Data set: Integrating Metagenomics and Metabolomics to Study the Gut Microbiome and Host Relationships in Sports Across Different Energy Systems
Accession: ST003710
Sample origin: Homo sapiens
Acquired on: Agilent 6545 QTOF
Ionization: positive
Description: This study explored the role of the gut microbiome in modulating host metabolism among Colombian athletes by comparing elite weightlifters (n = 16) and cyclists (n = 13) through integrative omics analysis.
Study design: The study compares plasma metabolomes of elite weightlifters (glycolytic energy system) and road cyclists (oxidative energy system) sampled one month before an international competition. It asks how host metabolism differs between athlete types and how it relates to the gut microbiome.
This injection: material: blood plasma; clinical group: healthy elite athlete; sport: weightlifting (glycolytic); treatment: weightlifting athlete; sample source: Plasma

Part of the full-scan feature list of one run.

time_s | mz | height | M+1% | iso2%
419 | 464.120 | 2.6e3 | - | -
419 | 145.101 | 1.3e3 | - | -
420 | 270.198 | 1.3e3 | - | -
421 | 97.008 | 1.4e3 | - | -
425 | 109.101 | 3.6e3 | - | -
428 | 302.233 | 1.6e3 | - | -
428 | 118.943 | 1.3e3 | - | -
429 | 373.274 | 6.4e3 | 40 | -
429 | 355.264 | 4.2e3 | - | -
429 | 602.354 | 2.6e3 | - | -
430 | 198.186 | 7.1e3 | - | -
430 | 226.181 | 6.2e3 | 11 | -
430 | 107.086 | 1.7e3 | - | -
431 | 151.076 | 2.3e3 | - | -
431 | 87.925 | 1.3e3 | - | -
431 | 121.101 | 1.2e3 | - | -
431 | 114.091 | 1.2e3 | - | -
432 | 414.299 | 1.7e3 | - | -
433 | 102.013 | 1.4e3 | - | -
434 | 358.259 | 1.9e3 | - | -
435 | 294.167 | 2.3e3 | - | -
437 | 283.243 | 3.0e3 | - | -
437 | 338.232 | 1.5e3 | - | -
440 | 67.998 | 1.6e3 | - | -
441 | 105.033 | 1.7e3 | - | -
441 | 73.938 | 1.4e3 | - | -
442 | 414.300 | 1.8e3 | - | -
442 | 97.953 | 1.4e3 | - | -
442 | 149.060 | 1.3e3 | - | -
444 | 777.692 | 3.2e3 | - | -
447 | 592.370 | 3.5e3 | - | -
448 | 255.210 | 1.7e3 | - | -
449 | 246.153 | 3.1e3 | - | -
451 | 829.448 | 7.4e3 | 30 | -
451 | 805.061 | 5.1e3 | - | -
451 | 919.781 | 4.0e3 | - | -
451 | 1072.742 | 3.3e3 | 118 | -
451 | 919.639 | 3.2e3 | - | -
451 | 715.502 | 2.6e3 | 100 | -
451 | 919.496 | 2.3e3 | 68 | -
451 | 163.076 | 1.6e3 | - | -
451 | 68.983 | 1.3e3 | - | -
451 | 738.297 | 1.2e3 | - | -
452 | 948.511 | 8.7e3 | - | -
452 | 737.512 | 8.3e3 | 142 | -
452 | 737.399 | 5.3e3 | 21 | -
452 | 804.935 | 5.1e3 | - | -
452 | 738.069 | 4.7e3 | - | -
452 | 804.811 | 4.2e3 | 77 | -
452 | 664.062 | 4.1e3 | - | -
452 | 663.963 | 4.1e3 | - | -
452 | 664.163 | 4.1e3 | - | -
452 | 920.212 | 3.2e3 | - | -
452 | 715.724 | 3.0e3 | - | -
452 | 830.009 | 2.6e3 | - | -
452 | 829.880 | 2.4e3 | - | -
452 | 737.785 | 1.9e3 | - | -
452 | 512.269 | 1.8e3 | - | -
452 | 948.447 | 1.7e3 | 145 | -
452 | 1072.576 | 1.6e3 | 202 | -
452 | 715.616 | 1.6e3 | 116 | -
452 | 664.363 | 1.5e3 | - | -
452 | 603.878 | 1.3e3 | - | -
453 | 737.957 | 6.8e3 | - | -
453 | 947.795 | 5.7e3 | 56 | -
453 | 830.200 | 5.6e3 | - | -
453 | 948.654 | 4.9e3 | - | -
453 | 920.068 | 4.1e3 | - | -
453 | 830.324 | 3.9e3 | - | -
453 | 663.862 | 3.9e3 | - | -
453 | 829.623 | 2.2e3 | 64 | -
453 | 663.763 | 2.2e3 | 125 | -
453 | 830.150 | 1.5e3 | - | -
453 | 616.370 | 1.3e3 | - | -
454 | 919.926 | 5.3e3 | - | -
454 | 257.227 | 4.2e3 | - | -
454 | 804.685 | 3.0e3 | 138 | -
454 | 715.608 | 2.7e3 | 70 | -
454 | 948.143 | 2.1e3 | - | -
454 | 805.436 | 2.1e3 | - | -
455 | 568.244 | 4.5e3 | 27 | -
455 | 299.139 | 4.3e3 | - | -
455 | 584.261 | 2.9e3 | - | -
455 | 583.255 | 2.1e3 | - | -
455 | 920.352 | 1.6e3 | - | -
455 | 805.563 | 1.2e3 | - | -
455 | 638.181 | 1.2e3 | - | -
456 | 829.321 | 2.3e3 | - | -
456 | 643.379 | 2.1e3 | - | -
457 | 357.278 | 1.7e3 | - | -
457 | 947.650 | 1.5e3 | - | -
458 | 602.354 | 8.1e3 | 34 | -
458 | 531.296 | 6.3e3 | 19 | -
458 | 549.306 | 2.6e3 | - | -
458 | 567.316 | 1.8e3 | - | -
458 | 629.389 | 1.4e3 | - | -
459 | 209.118 | 4.8e3 | - | -
459 | 251.128 | 3.3e3 | 14 | -
460 | 432.309 | 1.9e3 | - | -
461 | 430.295 | 8.7e3 | 28 | -
461 | 466.317 | 8.7e3 | 39 | -
461 | 414.301 | 7.5e3 | 37 | -
461 | 448.306 | 5.6e3 | 27 | -
461 | 488.299 | 3.5e3 | - | -
461 | 337.254 | 1.8e3 | - | -
461 | 128.951 | 1.4e3 | - | -
462 | 268.109 | 3.1e3 | - | -
462 | 266.248 | 2.8e3 | - | -
462 | 390.145 | 2.2e3 | - | -
462 | 207.175 | 2.1e3 | - | -
462 | 210.185 | 2.0e3 | - | -
462 | 450.322 | 1.5e3 | - | -
463 | 626.354 | 3.7e3 | 42 | -
464 | 1080.289 | 1.4e3 | - | -
464 | 117.935 | 1.3e3 | - | -
465 | 279.080 | 1.3e3 | - | -
465 | 84.938 | 1.2e3 | - | -
466 | 484.291 | 1.4e3 | - | -
467 | 328.268 | 1.3e3 | - | -
468 | 177.127 | 3.6e3 | - | -
468 | 618.385 | 1.4e3 | - | -
468 | 206.917 | 1.2e3 | - | -
469 | 149.023 | 2.7e3 | - | -
469 | 67.999 | 1.5e3 | - | -
469 | 586.273 | 1.5e3 | - | -
471 | 247.039 | 4.0e3 | - | -
471 | 246.031 | 2.8e3 | - | -
471 | 72.946 | 2.1e3 | - | -
471 | 342.029 | 2.0e3 | - | -
471 | 344.027 | 1.2e3 | - | -
472 | 198.185 | 5.5e3 | - | -
472 | 275.201 | 3.3e3 | - | -
472 | 660.396 | 1.5e3 | - | -
472 | 144.102 | 1.2e3 | - | -
473 | 233.190 | 3.8e3 | 21 | -
473 | 360.276 | 3.7e3 | 27 | -
474 | 149.060 | 1.6e3 | - | -
476 | 628.354 | 2.5e3 | 47 | -
476 | 249.222 | 2.0e3 | - | -
477 | 243.006 | 1.6e3 | - | -
477 | 381.315 | 1.4e3 | - | -
477 | 119.088 | 1.3e3 | - | -
479 | 107.049 | 6.0e3 | - | -
479 | 334.123 | 4.3e3 | 29 | -
479 | 281.051 | 4.0e3 | - | -
479 | 318.078 | 3.0e3 | - | -
479 | 261.081 | 2.4e3 | - | -
479 | 205.123 | 1.5e3 | - | -
479 | 163.112 | 1.4e3 | - | -
479 | 293.097 | 1.3e3 | - | -
480 | 384.275 | 3.1e3 | - | -
480 | 295.063 | 2.5e3 | - | -
480 | 147.081 | 2.2e3 | - | -
480 | 149.060 | 1.4e3 | - | -
480 | 498.172 | 1.2e3 | - | -
482 | 223.133 | 7.0e3 | - | -
482 | 175.149 | 1.6e3 | - | -
482 | 123.117 | 1.5e3 | - | -
483 | 109.101 | 3.1e3 | - | -
484 | 228.196 | 1.9e3 | - | -
484 | 193.159 | 1.6e3 | - | -
484 | 195.120 | 1.3e3 | - | -
485 | 250.178 | 4.1e3 | - | -
485 | 211.170 | 2.0e3 | - | -
486 | 340.249 | 5.5e3 | 23 | -
486 | 95.086 | 2.3e3 | - | -
486 | 585.374 | 1.6e3 | - | -
488 | 230.037 | 2.4e3 | - | -
488 | 231.044 | 2.1e3 | - | -
489 | 324.020 | 6.2e3 | - | -
489 | 245.024 | 4.9e3 | - | -
489 | 326.016 | 4.6e3 | - | -
489 | 341.021 | 4.1e3 | - | -
489 | 346.023 | 3.8e3 | - | -
489 | 248.028 | 3.8e3 | - | -
489 | 262.074 | 3.6e3 | - | -
489 | 217.029 | 3.4e3 | - | -
489 | 195.102 | 2.1e3 | - | -
489 | 225.078 | 2.1e3 | - | -
489 | 85.944 | 2.0e3 | - | -
489 | 218.037 | 1.9e3 | - | -
489 | 234.050 | 1.8e3 | - | -
489 | 182.060 | 1.4e3 | - | -
491 | 279.093 | 7.5e3 | 14 | -
491 | 513.338 | 5.7e3 | - | -
491 | 225.043 | 5.4e3 | - | -
491 | 223.064 | 3.6e3 | - | -
491 | 207.032 | 1.2e3 | - | -
492 | 262.216 | 2.1e3 | - | -
492 | 57.935 | 1.4e3 | - | -
493 | 141.000 | 1.4e3 | - | -
494 | 77.039 | 3.9e3 | - | -
494 | 340.248 | 3.0e3 | - | -
494 | 514.341 | 1.5e3 | - | -
495 | 330.264 | 4.9e3 | - | -
496 | 80.940 | 1.7e3 | - | -
496 | 165.055 | 1.3e3 | - | -
497 | 135.044 | 4.2e3 | - | -
497 | 225.197 | 2.5e3 | - | -
499 | 289.217 | 6.0e3 | - | -
499 | 430.317 | 2.7e3 | - | -
499 | 102.946 | 1.3e3 | - | -
500 | 416.317 | 2.4e3 | 38 | -
500 | 718.280 | 1.9e3 | 62 | -
500 | 251.183 | 1.4e3 | - | -
500 | 99.958 | 1.3e3 | - | -
501 | 112.099 | 1.5e3 | - | -
501 | 737.844 | 1.2e3 | - | -
503 | 106.992 | 2.2e3 | - | -
505 | 271.275 | 2.0e3 | - | -
505 | 101.941 | 1.2e3 | - | -
506 | 249.222 | 3.8e3 | - | -
507 | 273.111 | 2.8e3 | - | -
507 | 233.117 | 2.7e3 | - | -
507 | 149.060 | 1.4e3 | - | -
507 | 205.122 | 1.2e3 | - | -
507 | 75.935 | 1.2e3 | - | -
508 | 305.047 | 3.0e3 | 15 | -
508 | 321.090 | 2.1e3 | - | -
508 | 644.402 | 1.3e3 | - | -
509 | 250.225 | 1.3e3 | - | -
510 | 285.291 | 3.0e3 | - | -
510 | 77.941 | 1.6e3 | - | -
510 | 366.264 | 1.5e3 | - | -
511 | 981.392 | 3.4e3 | 231 | -
511 | 988.281 | 1.5e3 | - | -
511 | 829.826 | 1.3e3 | - | -
512 | 365.278 | 3.8e3 | - | -
512 | 515.300 | 3.1e3 | 44 | -
512 | 988.170 | 2.1e3 | - | -
512 | 346.009 | 1.8e3 | - | -
512 | 1079.052 | 1.7e3 | 155 | -
512 | 959.829 | 1.3e3 | - | -
512 | 883.463 | 1.3e3 | - | -
513 | 533.311 | 8.7e3 | 37 | -
513 | 591.313 | 6.5e3 | 33 | -
513 | 981.614 | 5.9e3 | 120 | -
513 | 569.332 | 4.4e3 | 45 | -
513 | 981.505 | 4.0e3 | 168 | -
513 | 339.268 | 2.9e3 | - | -
513 | 623.250 | 2.5e3 | - | -
513 | 959.609 | 2.5e3 | - | -
513 | 883.659 | 2.3e3 | - | -
513 | 883.750 | 2.1e3 | - | -
513 | 883.450 | 1.8e3 | - | -
513 | 135.117 | 1.8e3 | - | -
513 | 883.560 | 1.6e3 | - | -
513 | 883.856 | 1.6e3 | - | -
513 | 133.101 | 1.3e3 | - | -
513 | 982.107 | 1.2e3 | - | -
513 | 959.942 | 1.2e3 | - | -
514 | 301.286 | 8.3e3 | - | -
514 | 1079.427 | 4.1e3 | - | -
514 | 1079.299 | 3.7e3 | - | -
514 | 959.380 | 1.8e3 | 118 | -
514 | 1079.181 | 1.8e3 | 171 | -
514 | 149.133 | 1.4e3 | - | -
514 | 1079.926 | 1.3e3 | - | -
514 | 1063.416 | 1.3e3 | - | -
514 | 327.142 | 1.2e3 | - | -
515 | 887.655 | 2.7e3 | - | -
515 | 986.221 | 2.4e3 | 152 | -
515 | 981.281 | 1.4e3 | - | -
515 | 1063.546 | 1.2e3 | - | -
516 | 583.255 | 7.5e3 | 37 | -
516 | 887.756 | 2.5e3 | - | -
516 | 986.119 | 2.3e3 | - | -
516 | 986.448 | 1.8e3 | - | -
516 | 988.832 | 1.8e3 | - | -
516 | 1093.369 | 1.7e3 | - | -
516 | 991.936 | 1.7e3 | - | -
516 | 1093.485 | 1.6e3 | 232 | -
516 | 992.161 | 1.5e3 | - | -
516 | 1093.609 | 1.3e3 | 225 | -
516 | 1093.056 | 7.5e3 | 88 | -
516 | 1092.927 | 4.0e3 | 196 | -
516 | 887.549 | 2.7e3 | - | -
516 | 887.451 | 2.5e3 | - | -
516 | 983.941 | 2.5e3 | - | -
516 | 988.719 | 2.4e3 | - | -
516 | 986.556 | 2.1e3 | - | -
516 | 1021.772 | 1.5e3 | - | -
517 | 882.353 | 5.7e3 | - | -
517 | 416.214 | 5.2e3 | 20 | -
517 | 386.291 | 5.1e3 | - | -
517 | 982.165 | 4.5e3 | - | -
517 | 982.275 | 3.6e3 | 94 | -
517 | 971.613 | 3.3e3 | 149 | -
517 | 982.387 | 2.7e3 | - | -
517 | 887.344 | 2.6e3 | 117 | -
517 | 971.489 | 2.5e3 | 151 | -
517 | 1000.391 | 2.4e3 | - | -
517 | 984.054 | 2.2e3 | 126 | -
517 | 984.249 | 2.2e3 | - | -
517 | 1093.247 | 1.7e3 | - | -
517 | 984.614 | 1.6e3 | - | -
517 | 983.833 | 1.5e3 | - | -
517 | 971.993 | 1.5e3 | 93 | -
517 | 977.719 | 1.4e3 | 117 | -
517 | 977.598 | 1.3e3 | - | -
517 | 801.777 | 1.3e3 | - | -
517 | 985.889 | 1.2e3 | - | -
518 | 881.652 | 7.2e3 | 144 | -
518 | 985.719 | 4.7e3 | - | -
518 | 869.147 | 4.3e3 | - | -
518 | 882.453 | 4.2e3 | - | -
518 | 982.499 | 3.9e3 | - | -
518 | 881.553 | 3.9e3 | - | -
518 | 980.445 | 3.6e3 | - | -
518 | 985.605 | 3.4e3 | - | -
518 | 965.161 | 3.3e3 | 66 | -
518 | 471.271 | 3.0e3 | - | -
518 | 702.342 | 2.9e3 | - | -
518 | 1089.058 | 2.7e3 | 99 | -
518 | 965.544 | 2.5e3 | - | -
518 | 985.490 | 2.4e3 | 261 | -
518 | 1014.269 | 2.1e3 | 76 | -
518 | 1089.806 | 2.0e3 | - | -
518 | 977.839 | 1.9e3 | - | -
518 | 984.132 | 1.9e3 | - | -
518 | 248.124 | 1.8e3 | - | -
518 | 1014.140 | 1.7e3 | 124 | -
518 | 1050.408 | 1.7e3 | - | -
518 | 944.467 | 1.6e3 | - | -
518 | 1083.683 | 1.5e3 | 131 | -
518 | 968.274 | 1.5e3 | 102 | -
518 | 869.547 | 1.5e3 | - | -
518 | 801.868 | 1.5e3 | - | -
518 | 1021.517 | 1.4e3 | 67 | -
518 | 884.254 | 1.4e3 | - | -
518 | 1088.798 | 1.3e3 | - | -
518 | 1071.296 | 1.3e3 | - | -
518 | 977.618 | 1.3e3 | - | -
518 | 963.383 | 1.2e3 | - | -
518 | 968.164 | 1.2e3 | - | -
518 | 1095.926 | 1.2e3 | - | -
519 | 965.272 | 7.9e3 | 210 | -
519 | 1085.679 | 7.8e3 | - | -
519 | 980.608 | 4.8e3 | - | -
519 | 1093.680 | 4.2e3 | - | -
519 | 966.163 | 4.2e3 | - | -
519 | 1014.521 | 3.1e3 | - | -
519 | 585.272 | 3.1e3 | - | -
519 | 1050.163 | 3.0e3 | - | -
519 | 1050.284 | 3.0e3 | - | -
519 | 1092.670 | 2.4e3 | - | -
519 | 966.000 | 2.3e3 | - | -
519 | 965.438 | 2.3e3 | 125 | -
519 | 1092.544 | 2.2e3 | - | -
519 | 288.156 | 2.0e3 | - | -
519 | 971.872 | 2.0e3 | - | -
519 | 972.390 | 1.9e3 | - | -
519 | 984.004 | 1.8e3 | 104 | -
519 | 1083.803 | 1.8e3 | - | -
519 | 1050.663 | 1.7e3 | - | -
519 | 988.381 | 1.7e3 | - | -
519 | 887.248 | 1.6e3 | - | -
519 | 971.377 | 1.4e3 | 196 | -
519 | 1050.040 | 1.3e3 | 173 | -
519 | 944.475 | 1.3e3 | - | -
519 | 1000.180 | 1.2e3 | 195 | -
520 | 1086.632 | 4.5e3 | - | -
520 | 868.945 | 4.5e3 | - | -
520 | 1092.800 | 4.1e3 | - | -
520 | 633.256 | 3.9e3 | - | -
520 | 1086.737 | 3.6e3 | - | -
520 | 869.048 | 3.4e3 | - | -
520 | 1000.623 | 2.7e3 | - | -
520 | 1083.925 | 2.0e3 | - | -
520 | 965.880 | 1.9e3 | - | -
520 | 963.605 | 1.9e3 | - | -
520 | 1014.396 | 1.8e3 | 89 | -
520 | 1088.930 | 1.7e3 | 140 | -
520 | 963.496 | 1.7e3 | - | -
520 | 1088.679 | 1.6e3 | 172 | -
520 | 1000.746 | 1.5e3 | - | -
520 | 868.849 | 1.5e3 | 147 | -
520 | 1000.277 | 1.4e3 | - | -
520 | 1089.818 | 1.3e3 | - | -
520 | 1099.682 | 1.3e3 | - | -
520 | 1096.043 | 1.2e3 | - | -
520 | 643.790 | 1.2e3 | - | -
521 | 1086.235 | 7.5e3 | - | -
521 | 980.221 | 6.4e3 | - | -
521 | 1073.423 | 4.4e3 | - | -
521 | 81.938 | 4.1e3 | - | -
521 | 1073.299 | 3.3e3 | 92 | -
521 | 869.246 | 3.1e3 | - | -
521 | 1086.855 | 2.6e3 | - | -
521 | 979.276 | 2.5e3 | - | -
521 | 984.268 | 2.2e3 | - | -
521 | 1014.528 | 1.9e3 | - | -
521 | 1073.174 | 1.8e3 | 203 | -
521 | 968.500 | 1.7e3 | - | -
521 | 1085.554 | 1.7e3 | - | -
521 | 93.984 | 1.6e3 | - | -
521 | 968.835 | 1.5e3 | - | -
521 | 1053.688 | 1.5e3 | - | -
521 | 1000.138 | 1.5e3 | - | -
521 | 1021.903 | 1.3e3 | - | -
